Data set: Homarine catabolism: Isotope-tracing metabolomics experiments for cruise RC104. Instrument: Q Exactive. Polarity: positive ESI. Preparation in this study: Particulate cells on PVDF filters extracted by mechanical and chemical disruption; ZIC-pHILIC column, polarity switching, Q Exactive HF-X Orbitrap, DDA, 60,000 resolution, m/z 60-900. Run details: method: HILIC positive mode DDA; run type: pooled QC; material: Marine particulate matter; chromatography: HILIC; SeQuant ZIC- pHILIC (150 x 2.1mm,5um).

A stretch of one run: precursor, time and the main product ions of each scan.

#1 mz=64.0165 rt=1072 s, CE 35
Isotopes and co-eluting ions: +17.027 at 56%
(50.2729 9999) (51.3692 8944) (54.9874 8744) (55.5349 7885) (56.1393 7514) (61.9117 8866)

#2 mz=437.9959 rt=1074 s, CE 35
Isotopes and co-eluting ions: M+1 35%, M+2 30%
(67.0954 1494) (123.0771 1498) (158.1225 1304) (171.0928 1372) (176.9726 1324) (192.2219 1334) (203.1969 1361) (209.1232 1406) (251.9809 1758) (255.2022 1361) (256.9502 1606) (274.9594 9999) (294.9931 1473) (377.9541 1763)

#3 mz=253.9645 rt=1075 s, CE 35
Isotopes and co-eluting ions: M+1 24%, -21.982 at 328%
(66.9676 424) (69.9246 532) (103.9971 467) (212.9381 9311) (230.9487 9999) (248.9469 6137) (253.9646 1484)

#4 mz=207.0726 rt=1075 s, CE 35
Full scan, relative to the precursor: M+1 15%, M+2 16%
(73.0334 1366) (73.0384 1797) (100.0249 2766) (118.0351 2438) (143.0301 9999) (161.0405 3147) (166.0465 1850) (198.9710 2519) (204.0446 1485)

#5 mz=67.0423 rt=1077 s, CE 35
(58.8172 7237) (67.0422 9999)

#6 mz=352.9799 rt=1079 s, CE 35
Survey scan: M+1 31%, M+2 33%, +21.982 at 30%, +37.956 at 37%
(53.9084 1094) (67.0517 1273) (72.8856 1631) (72.8943 1362) (101.8959 1230) (170.2131 1116) (192.9896 9999) (210.9999 7480) (216.0053 6445) (219.8052 1276) (234.0162 6762) (239.0212 2357) (280.8342 1166) (301.9765 1224)

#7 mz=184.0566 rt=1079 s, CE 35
(117.0512 2993) (118.0351 2037) (119.9876 1307) (135.0615 2905) (136.0454 1783) (136.9964 2820) (137.9975 9125) (143.0302 1379) (155.0069 4043) (156.0079 9999) (161.0134 3427) (161.0407 4360) (179.0239 4326) (179.0512 2046)

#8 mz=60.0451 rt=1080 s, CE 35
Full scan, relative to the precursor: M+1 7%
(60.0451 9999) (60.0581 1363) (60.0644 4130)

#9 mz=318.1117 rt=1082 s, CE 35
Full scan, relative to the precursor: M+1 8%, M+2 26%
(201.0066 810) (219.0172 792) (230.0328 1333) (248.0437 4253) (254.0328 2184) (268.0483 876) (270.0642 1715) (272.0438 1517) (272.0794 1343) (288.0750 1753) (290.0905 6772) (295.0959 7021) (313.1063 9999) (318.1120 1485)

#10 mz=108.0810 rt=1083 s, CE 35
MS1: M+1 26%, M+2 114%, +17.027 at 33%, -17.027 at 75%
(55.9819 192) (81.0454 290) (104.1323 189) (108.0812 9999)

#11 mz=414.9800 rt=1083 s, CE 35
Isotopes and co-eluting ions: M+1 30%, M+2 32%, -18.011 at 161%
(50.0501 688) (73.1004 599) (119.0856 3110) (168.9291 606) (203.9380 609) (214.0474 9999) (233.8218 820) (251.9803 3493) (274.9968 1255) (344.8855 1374) (391.9271 824)

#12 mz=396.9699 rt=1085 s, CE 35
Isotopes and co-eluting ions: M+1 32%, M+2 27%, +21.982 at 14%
(61.8942 2722) (72.8774 3752) (86.9283 2951) (108.0030 2925) (125.1617 2805) (192.9893 7192) (210.9999 5043) (216.0051 9999) (234.0155 6059) (239.0211 3427) (265.0084 3237) (268.0786 3615)

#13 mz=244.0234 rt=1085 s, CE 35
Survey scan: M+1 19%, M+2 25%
(67.0744 1440) (100.0248 3928) (118.0355 2180) (177.0267 2221) (179.9812 4865) (197.9927 9999) (202.9974 2167) (215.9567 2013) (215.9965 3159) (221.0073 1865) (226.1804 4011) (233.9663 2444) (238.9457 1919) (241.2710 1608)

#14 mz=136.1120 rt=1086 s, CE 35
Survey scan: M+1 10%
(121.0888 233) (136.1122 9999)

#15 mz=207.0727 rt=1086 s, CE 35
(63.9856 1405) (80.0890 1315) (100.0247 2827) (112.8642 1152) (118.0354 1296) (120.0145 1980) (130.0671 1106) (143.0302 9999) (161.0405 3017)

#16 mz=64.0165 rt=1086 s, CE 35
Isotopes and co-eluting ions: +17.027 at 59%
(55.1489 8695) (57.1609 9999) (59.5045 8354)

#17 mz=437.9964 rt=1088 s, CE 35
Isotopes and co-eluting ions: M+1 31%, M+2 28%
(75.9827 1611) (138.9673 1307) (142.1215 1230) (164.2133 1363) (171.8867 1372) (194.8262 1279) (216.0052 1489) (219.1033 5180) (230.9263 1363) (251.9808 1933) (262.3186 1296) (274.9592 9999) (274.9967 1802) (333.9380 1444)

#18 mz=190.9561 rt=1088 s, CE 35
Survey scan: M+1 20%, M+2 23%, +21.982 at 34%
(73.0998 554) (90.0175 537) (103.9946 517) (108.9046 1124) (130.0864 610) (167.9413 576) (190.9565 9999)

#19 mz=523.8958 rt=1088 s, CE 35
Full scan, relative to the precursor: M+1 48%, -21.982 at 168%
(59.9424 2149) (97.1024 1618) (104.1346 1877) (105.0508 2137) (121.0186 1533) (124.0882 1684) (174.9022 1778) (191.8060 1965) (226.9692 1854) (272.9616 9999) (298.9411 2036) (360.9164 2037) (489.2401 1946)

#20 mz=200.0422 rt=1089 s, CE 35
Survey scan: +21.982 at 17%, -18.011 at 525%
(69.0706 1184) (74.0970 1086) (132.9662 1550) (135.9998 6908) (150.9764 4902) (152.9738 1333) (153.0095 2893) (154.0103 7870) (159.0156 7109) (176.0255 1360) (176.9511 1070) (177.0264 9999) (194.9870 9359) (200.0424 1278)

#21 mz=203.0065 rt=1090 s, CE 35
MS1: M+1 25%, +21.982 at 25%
(100.0248 4248) (118.0351 3164) (123.0407 452) (128.9537 659) (156.9678 667) (156.9747 2425) (161.0960 1557) (174.9852 3610) (179.9811 4106) (179.9906 9999) (180.0205 646) (197.9915 7504) (198.0014 6586) (203.0065 965)

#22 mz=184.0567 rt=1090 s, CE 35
(117.0511 2315) (118.0352 2157) (119.9878 1564) (135.0615 2805) (136.0455 2035) (136.9965 2983) (137.9975 8881) (155.0069 4148) (156.0078 9999) (161.0135 3698) (161.0408 3928) (178.0232 1111) (179.0238 4350) (179.0508 1321)

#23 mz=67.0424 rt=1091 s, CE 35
(63.9083 7113) (67.0423 9999)

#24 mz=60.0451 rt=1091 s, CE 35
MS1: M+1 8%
(60.0452 9999) (60.0645 3493)

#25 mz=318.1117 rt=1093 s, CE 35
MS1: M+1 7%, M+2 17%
(214.2685 1168) (219.0174 947) (230.0332 1307) (248.0438 4231) (254.0334 2334) (268.0500 860) (270.0644 1770) (272.0439 1422) (272.0802 1490) (288.0748 2230) (290.0906 7363) (295.0960 6742) (313.1066 9999) (318.1123 1406)

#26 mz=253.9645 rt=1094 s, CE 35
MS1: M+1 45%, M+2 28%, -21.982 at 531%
(137.0562 433) (212.9382 9662) (222.8099 557) (230.9487 9999) (248.9467 5922) (250.1730 463) (253.9647 1492)

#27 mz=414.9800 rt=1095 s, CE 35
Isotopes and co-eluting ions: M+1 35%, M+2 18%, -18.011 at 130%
(61.9181 1908) (67.0316 1775) (72.9092 1783) (119.0857 6562) (148.9658 1859) (152.1173 2187) (226.0133 1963) (226.9536 2337) (251.9804 9999) (254.9752 2925) (274.9965 3286) (292.9580 2390) (349.9318 1977) (391.9275 1889)

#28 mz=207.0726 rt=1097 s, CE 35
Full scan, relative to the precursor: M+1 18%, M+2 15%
(52.0774 1246) (66.8817 1548) (66.9482 1363) (71.9770 1299) (72.0077 1362) (75.8807 1307) (83.8920 1284) (100.0249 2944) (118.0353 2403) (143.0302 9999) (143.9046 1374) (161.0412 3759) (198.9712 3186) (204.0652 1722)

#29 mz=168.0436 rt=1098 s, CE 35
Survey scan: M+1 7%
(84.0119 733) (102.0223 7992) (120.0327 6547) (122.0119 3379) (125.0380 440) (140.0223 1435) (143.0484 505) (145.0278 9999) (163.0203 809) (163.0383 3396) (168.0436 1082)

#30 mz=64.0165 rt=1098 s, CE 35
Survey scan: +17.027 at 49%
(50.1652 7343) (52.8374 7616) (53.5584 9355) (59.4293 9999) (61.1494 8695) (61.5298 7621) (64.0186 9535)

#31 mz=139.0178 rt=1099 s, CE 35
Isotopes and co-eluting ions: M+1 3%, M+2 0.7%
(56.9656 9999) (67.9756 878) (73.0900 928) (93.9617 908) (97.9915 2206) (116.0020 2888) (134.0126 1996)

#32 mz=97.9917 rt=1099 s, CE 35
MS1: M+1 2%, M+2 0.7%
(56.9656 9999)

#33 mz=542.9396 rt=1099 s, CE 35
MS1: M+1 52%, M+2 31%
(75.9983 4111) (76.0307 4946) (127.1310 5219) (174.1902 4655) (230.7695 5170) (250.9801 9999) (291.9606 8720) (327.8879 3972) (330.7721 4028)

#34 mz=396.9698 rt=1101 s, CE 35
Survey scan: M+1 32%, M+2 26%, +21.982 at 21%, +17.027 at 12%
(67.0776 4018) (79.9895 3401) (147.0911 3850) (149.9868 3303) (192.9896 7939) (193.8280 3940) (197.1442 3491) (211.0001 9999) (216.0055 9564) (234.0160 5908) (326.8851 4250) (370.8965 4436) (378.3450 3776) (389.3789 3330)

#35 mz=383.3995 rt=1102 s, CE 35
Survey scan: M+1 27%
(89.8675 2420) (121.0095 2707) (127.8582 2759) (222.9937 2610) (247.7357 2756) (248.9472 2795) (264.7903 2472) (266.9579 9999) (267.9593 5322) (289.9266 4204) (290.9250 4570) (308.9362 4646) (313.2579 2551)

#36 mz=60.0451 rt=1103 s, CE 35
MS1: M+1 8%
(60.0452 9999) (60.0645 3125)

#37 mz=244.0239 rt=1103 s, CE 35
(52.0806 1892) (100.0247 2915) (118.0350 2148) (131.0859 1930) (131.9127 1803) (156.0549 2040) (158.8040 1892) (177.0265 2066) (179.9811 4680) (179.9898 2097) (197.9926 9999) (205.1947 1731) (226.1800 3198) (238.9719 2517)

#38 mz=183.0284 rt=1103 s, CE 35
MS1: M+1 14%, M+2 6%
(135.9998 401) (136.9964 8124) (154.0103 404) (155.0069 9999) (160.0123 3386) (178.0229 4763)

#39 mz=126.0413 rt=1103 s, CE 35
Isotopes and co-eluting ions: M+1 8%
(72.9050 1199) (84.9603 1307) (85.0515 2690) (100.0247 1178) (101.0253 8356) (102.0223 9220) (103.0196 1643) (103.0256 8835) (118.0351 1372) (119.0355 6123) (120.0144 1899) (120.0327 9999) (121.0150 8436) (121.0360 8286)

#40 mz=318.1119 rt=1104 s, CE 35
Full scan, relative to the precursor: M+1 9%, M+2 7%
(201.0067 709) (219.0170 967) (230.0330 1371) (248.0437 4150) (254.0331 2868) (268.0484 798) (270.0643 2024) (272.0435 1660) (272.0798 2055) (288.0744 1576) (290.0904 7675) (295.0957 6884) (313.1064 9999) (318.1118 1599)

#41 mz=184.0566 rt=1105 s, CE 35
(117.0510 2839) (118.0351 2258) (119.9879 1247) (135.0614 2854) (136.0454 1964) (136.9962 2800) (137.9974 9999) (143.0303 1322) (155.0068 3964) (156.0077 9159) (161.0133 3134) (161.0406 4560) (179.0238 4763) (179.0511 1767)

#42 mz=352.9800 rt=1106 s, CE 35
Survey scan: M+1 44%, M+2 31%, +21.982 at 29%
(163.8715 1290) (192.9896 9999) (210.9998 7177) (216.0052 8935) (222.0208 1459) (234.0160 6098) (239.0208 2427) (239.8757 1442) (270.8657 1412) (280.9100 1526) (326.8866 2737)

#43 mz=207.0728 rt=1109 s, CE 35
(100.0247 2394) (118.0352 1867) (143.0301 9999) (161.0409 4548) (179.0061 1537) (198.9709 2956)

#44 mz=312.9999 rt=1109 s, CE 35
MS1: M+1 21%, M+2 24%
(91.0548 9999) (134.9990 3430) (149.0236 3178) (153.0095 2341) (158.0149 4065) (176.0256 6518) (199.0414 2071) (220.0006 1067) (220.1824 2505) (271.9297 2092) (286.9065 1165) (289.9254 1128) (289.9412 1523) (307.9386 1618)

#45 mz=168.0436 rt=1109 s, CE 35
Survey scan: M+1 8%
(84.0119 744) (102.0223 7924) (120.0327 6640) (122.0119 3271) (125.0381 724) (140.0222 1677) (143.0487 529) (145.0278 9999) (163.0203 729) (163.0383 3310) (168.0436 939)

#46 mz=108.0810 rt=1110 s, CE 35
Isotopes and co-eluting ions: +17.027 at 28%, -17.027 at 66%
(51.1010 206) (51.2528 201) (52.6400 223) (66.6882 244) (69.7245 259) (69.8817 246) (72.7635 218) (79.3990 219) (81.4626 235) (86.8480 239) (99.3376 243) (100.2722 221) (106.2197 258) (108.0811 9999)

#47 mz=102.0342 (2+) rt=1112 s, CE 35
(56.9655 2783) (58.0659 965) (59.0611 677) (60.9584 9999) (67.5106 910) (74.0607 2377) (74.0970 1030) (76.5157 701) (79.0184 3910) (85.0653 771) (88.0237 2380) (90.5265 532) (97.0080 5930) (120.0238 1254)

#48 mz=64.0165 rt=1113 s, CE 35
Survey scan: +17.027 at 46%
(54.4843 9999)

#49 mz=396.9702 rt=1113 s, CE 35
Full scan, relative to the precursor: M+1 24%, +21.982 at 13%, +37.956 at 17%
(66.9192 2071) (79.9407 2020) (121.0707 2027) (169.9990 2209) (192.9896 9999) (211.0002 6376) (216.0056 8378) (234.0162 3737) (252.0506 1858) (269.7517 1943) (346.8907 2121)

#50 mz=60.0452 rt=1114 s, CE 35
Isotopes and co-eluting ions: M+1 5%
(60.0451 9999) (60.0645 2580)

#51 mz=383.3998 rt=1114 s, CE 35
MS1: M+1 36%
(68.0458 3174) (97.0819 2424) (101.9072 3283) (193.1338 3352) (218.9694 9071) (248.9470 3862) (266.9573 9999) (267.9585 3081) (282.9349 2871) (290.9246 5663) (301.9789 3747) (308.9359 6327)

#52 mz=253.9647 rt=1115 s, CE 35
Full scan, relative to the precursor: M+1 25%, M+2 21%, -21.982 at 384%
(54.9081 467) (69.9569 508) (69.9776 563) (72.9219 465) (85.9344 493) (114.8384 517) (131.8384 633) (178.1162 482) (193.8869 555) (212.9384 9701) (214.0433 7323) (230.9486 9999) (248.9469 6835) (253.9646 1277)

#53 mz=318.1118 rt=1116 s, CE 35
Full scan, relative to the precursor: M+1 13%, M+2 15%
(201.0070 609) (219.0173 1456) (230.0336 1187) (248.0437 4890) (254.0331 2398) (268.0491 914) (270.0642 1682) (272.0437 1781) (272.0796 1651) (288.0751 1691) (290.0905 7890) (295.0959 7626) (313.1065 9999) (318.1119 1412)

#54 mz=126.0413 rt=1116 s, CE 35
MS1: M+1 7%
(76.0182 762) (83.0153 1445) (85.0516 1703) (100.0248 1253) (101.0254 5644) (102.0223 9999) (103.0197 1105) (103.0256 6367) (105.9800 799) (119.0355 4314) (120.0326 6976) (121.0151 7501) (121.0360 5670)

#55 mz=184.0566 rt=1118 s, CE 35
(117.0512 3132) (118.0353 2203) (119.9878 1102) (135.0615 2320) (136.0454 1727) (136.9965 2993) (137.9974 9276) (143.0301 1312) (155.0068 4140) (156.0078 9999) (161.0134 3632) (161.0408 4355) (179.0238 4890) (179.0514 1191)

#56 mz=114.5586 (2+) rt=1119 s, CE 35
(55.0550 743) (58.0659 767) (69.0706 1578) (70.0659 889) (72.0815 9999) (72.6615 564) (79.0549 2778) (96.0812 2150) (98.0969 1290) (132.9664 2619) (150.9763 4105) (168.9870 1083) (199.6928 526) (219.2058 2030)

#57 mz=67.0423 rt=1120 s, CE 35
(51.2734 8315) (56.3569 8629) (57.3682 9999) (59.8316 8238) (60.8060 9328) (61.7397 9190)

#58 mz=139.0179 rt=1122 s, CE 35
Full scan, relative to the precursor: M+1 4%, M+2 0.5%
(56.9656 9999) (64.9750 1062) (73.0471 989) (73.0871 953) (73.0900 1089) (97.9917 1567) (116.0020 1482) (134.0125 1832)

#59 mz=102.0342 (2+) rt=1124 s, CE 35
(56.9656 4838) (57.0705 596) (58.0658 1104) (60.9584 9999) (67.5106 1352) (74.0607 3039) (74.0971 1973) (76.5158 952) (79.0186 4215) (85.0653 814) (88.0237 3162) (90.5265 996) (97.0081 8829) (120.0238 2030)

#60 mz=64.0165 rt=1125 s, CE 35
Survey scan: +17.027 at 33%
(51.1296 8493) (61.8461 9999)
